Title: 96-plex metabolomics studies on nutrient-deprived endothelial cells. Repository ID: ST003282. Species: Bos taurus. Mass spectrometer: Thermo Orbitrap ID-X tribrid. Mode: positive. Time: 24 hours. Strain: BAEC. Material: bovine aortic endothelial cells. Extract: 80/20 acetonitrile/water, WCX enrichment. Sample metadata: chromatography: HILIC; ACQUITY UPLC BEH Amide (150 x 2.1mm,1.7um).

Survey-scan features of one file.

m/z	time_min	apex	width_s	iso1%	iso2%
240.300	4.73	5.3e5	8	-	-
238.306	4.73	4.6e5	5	-	-
245.273	4.73	3.6e5	5	-	-
239.210	4.73	3.3e5	5	-	-
243.316	4.73	3.1e5	6	-	-
237.332	4.73	2.6e5	6	-	-
249.287	4.75	9.2e5	7	7	10
258.347	4.75	8.3e5	5	-	-
252.262	4.75	6.1e5	8	-	-
254.690	4.75	5.5e5	8	-	-
250.267	4.75	5.5e5	7	-	-
250.252	4.75	5.1e5	8	-	-
251.258	4.75	4.1e5	8	-	-
250.254	4.75	3.9e5	8	-	-
256.255	4.75	3.4e5	7	-	-
256.198	4.75	3.4e5	7	-	-
249.279	4.75	2.9e5	8	-	-
254.243	4.75	2.6e5	8	-	-
251.243	4.75	2.5e5	8	-	-
251.276	4.75	2.1e5	8	-	-
254.259	4.75	2.0e5	8	-	-
257.262	4.75	2.0e5	7	-	-
251.264	4.75	1.7e5	8	-	-
252.265	4.75	1.7e5	8	-	-
250.272	4.75	1.7e5	8	-	-
250.237	4.75	1.7e5	8	-	-
250.260	4.75	1.5e5	6	-	-
253.255	4.75	1.2e5	8	-	-
254.302	4.75	1.2e5	8	-	-
257.344	4.75	1.2e5	8	-	-
229.159	4.75	1.0e6	5	-	-
226.257	4.75	8.3e5	8	16	-
226.248	4.75	7.0e5	8	15	-
225.303	4.75	3.3e5	8	-	-
231.180	4.75	3.1e5	8	-	-
230.672	4.75	2.2e5	8	-	-
227.279	4.75	2.2e5	6	-	-
230.676	4.75	1.5e5	8	-	-
231.170	4.75	1.3e5	6	-	-
229.275	4.75	1.3e5	6	-	-
223.261	4.75	1.1e5	6	-	-
238.308	4.76	9.7e5	6	27	-
241.216	4.76	8.5e5	8	-	-
240.218	4.76	7.5e5	8	-	-
243.211	4.76	7.4e5	8	-	-
240.213	4.76	6.5e5	8	-	-
237.197	4.76	5.8e5	8	-	-
241.214	4.76	5.0e5	6	-	-
243.183	4.76	4.4e5	8	-	-
238.197	4.76	3.8e5	8	-	-
237.185	4.76	3.4e5	8	-	-
245.223	4.76	3.3e5	6	-	-
243.225	4.76	3.3e5	8	-	-
244.214	4.76	3.1e5	8	-	-
236.182	4.76	3.1e5	8	-	-
245.238	4.76	3.0e5	8	-	-
236.179	4.76	2.9e5	8	-	-
244.229	4.76	2.8e5	6	-	-
236.279	4.76	2.4e5	6	-	-
238.200	4.76	2.3e5	8	-	-
238.182	4.76	2.3e5	8	-	-
237.291	4.76	2.2e5	8	-	-
237.172	4.76	2.1e5	6	-	-
239.185	4.76	2.0e5	8	-	-
238.214	4.76	2.0e5	8	-	-
245.235	4.76	1.9e5	8	-	-
241.204	4.76	1.8e5	8	-	-
243.208	4.76	1.7e5	8	-	-
237.188	4.76	1.5e5	8	-	-
241.246	4.76	1.5e5	8	-	-
242.697	4.76	1.5e5	6	-	-
243.231	4.76	1.5e5	8	-	-
236.166	4.76	1.4e5	8	-	-
239.201	4.76	1.4e5	8	-	-
245.245	4.76	1.3e5	8	-	-
243.229	4.76	1.3e5	8	-	-
243.249	4.76	1.2e5	6	-	-
258.340	4.78	6.8e5	6	-	-
251.294	4.78	5.1e5	6	-	-
251.261	4.78	4.6e5	8	-	-
257.706	4.78	4.3e5	8	27	-
252.266	4.78	4.2e5	8	16	18
254.246	4.78	3.0e5	8	-	-
253.684	4.78	2.5e5	8	-	-
255.242	4.78	2.3e5	8	-	-
253.689	4.78	2.1e5	8	-	-
253.291	4.78	2.1e5	8	-	-
252.249	4.78	2.0e5	8	-	-
257.201	4.78	1.8e5	6	-	-
250.670	4.78	1.8e5	6	-	-
253.289	4.78	1.8e5	6	-	-
254.305	4.78	1.7e5	6	-	-
253.301	4.78	1.6e5	8	-	-
249.291	4.78	1.5e5	8	-	-
249.197	4.78	1.4e5	8	-	-
251.270	4.78	1.2e5	5	-	-
255.270	4.78	1.2e5	8	-	-
252.255	4.78	1.2e5	8	-	-
249.256	4.78	1.2e5	8	-	-
227.305	4.78	9.7e5	8	-	-
228.666	4.78	9.4e5	8	20	-
231.680	4.78	7.9e5	8	-	-
224.290	4.78	6.8e5	6	-	-
230.679	4.78	5.9e5	5	-	-
230.683	4.78	5.6e5	6	-	-
229.147	4.78	5.3e5	6	-	-
229.234	4.78	4.9e5	6	-	-
231.321	4.78	4.6e5	8	-	-
222.271	4.78	4.3e5	6	-	-
231.225	4.78	3.8e5	6	-	-
226.309	4.78	3.7e5	8	-	-
225.296	4.78	3.7e5	6	-	-
227.315	4.78	3.5e5	6	-	-
225.287	4.78	3.4e5	8	-	-
228.661	4.78	3.0e5	6	-	-
225.294	4.78	2.1e5	8	-	-
221.673	4.78	1.9e5	6	-	-
225.266	4.78	1.4e5	8	-	-
237.200	4.79	1.0e6	8	28	19
242.217	4.79	8.2e5	6	-	-
238.191	4.79	4.2e5	8	-	-
242.222	4.79	4.0e5	6	-	-
240.210	4.79	3.9e5	8	-	-
236.297	4.79	3.8e5	8	-	-
237.194	4.79	3.7e5	8	-	-
240.216	4.79	3.5e5	8	-	-
235.187	4.79	3.4e5	8	-	-
241.218	4.79	3.4e5	8	-	-
238.194	4.79	2.8e5	8	-	-
242.227	4.79	2.6e5	6	-	-
245.249	4.79	2.3e5	8	-	-
245.265	4.79	2.3e5	6	-	-
244.328	4.79	2.1e5	8	-	-
243.685	4.79	2.1e5	6	-	-
237.302	4.79	2.0e5	8	-	-
240.665	4.79	1.7e5	6	-	-
237.174	4.79	1.3e5	8	-	-
237.284	4.79	1.3e5	8	-	-
235.211	4.79	1.2e5	6	-	-
257.346	4.80	1.0e6	8	-	-
256.700	4.80	7.6e5	6	-	-
256.702	4.80	6.0e5	8	-	-
249.264	4.80	4.0e5	5	-	-
252.180	4.80	3.4e5	6	-	-
252.313	4.80	2.3e5	6	-	-
250.286	4.80	1.8e5	6	-	-
258.263	4.80	1.4e5	6	-	-
259.277	4.80	1.3e5	6	-	-
223.277	4.80	1.0e6	6	-	-
228.308	4.80	9.4e5	5	-	-
226.299	4.80	7.7e5	6	-	-
224.286	4.80	5.6e5	6	-	-
226.306	4.80	5.2e5	8	-	-
228.151	4.80	4.9e5	5	-	-
222.268	4.80	4.8e5	8	-	-
224.275	4.80	3.5e5	8	-	-
221.664	4.80	3.4e5	5	-	-
222.281	4.80	3.3e5	5	-	-
230.318	4.80	3.1e5	6	-	-
229.328	4.80	2.5e5	8	-	-
225.300	4.80	2.3e5	6	-	-
229.322	4.80	2.1e5	8	-	-
223.223	4.80	2.1e5	5	-	-
229.665	4.80	1.9e5	5	-	-
225.306	4.80	1.6e5	6	-	-
226.288	4.80	1.4e5	8	-	-
240.309	4.81	6.7e5	6	-	-
242.318	4.81	5.9e5	6	-	-
237.099	4.81	3.9e5	8	-	-
242.321	4.81	3.4e5	6	-	-
241.243	4.81	2.1e5	5	-	-
243.258	4.81	2.1e5	6	-	-
237.285	4.81	1.9e5	6	-	-
245.262	4.81	1.6e5	8	-	-
242.246	4.81	1.5e5	8	-	-
243.195	4.81	1.3e5	8	-	-
242.161	4.81	1.3e5	8	-	-
244.227	4.81	1.2e5	8	-	-
241.167	5.51	2.8e5	8	26	-
240.666	5.51	1.7e5	13	-	-
240.664	5.51	1.7e5	6	-	-
243.165	5.74	2.0e5	5	-	-
241.258	5.78	1.2e5	7	-	-
241.270	5.83	3.4e5	6	23	7
241.258	5.83	1.2e5	5	-	-
241.284	5.86	1.3e5	7	-	-
243.291	5.88	1.2e5	23	-	-
244.294	5.88	1.2e5	14	-	-
241.271	5.90	5.0e5	4	-	-
241.279	5.90	1.2e5	7	-	-
241.280	5.91	1.4e5	14	-	-
241.218	5.91	1.1e5	5	-	-
243.165	5.97	2.7e5	5	-	-
241.282	5.97	2.3e5	10	-	-
240.273	5.98	3.2e5	16	-	-
241.218	6.00	2.3e5	16	-	-
244.303	6.04	1.1e5	3	-	-
245.309	6.05	3.6e5	5	-	-
244.286	6.07	6.9e5	6	6	-
241.282	6.07	3.4e5	11	-	-
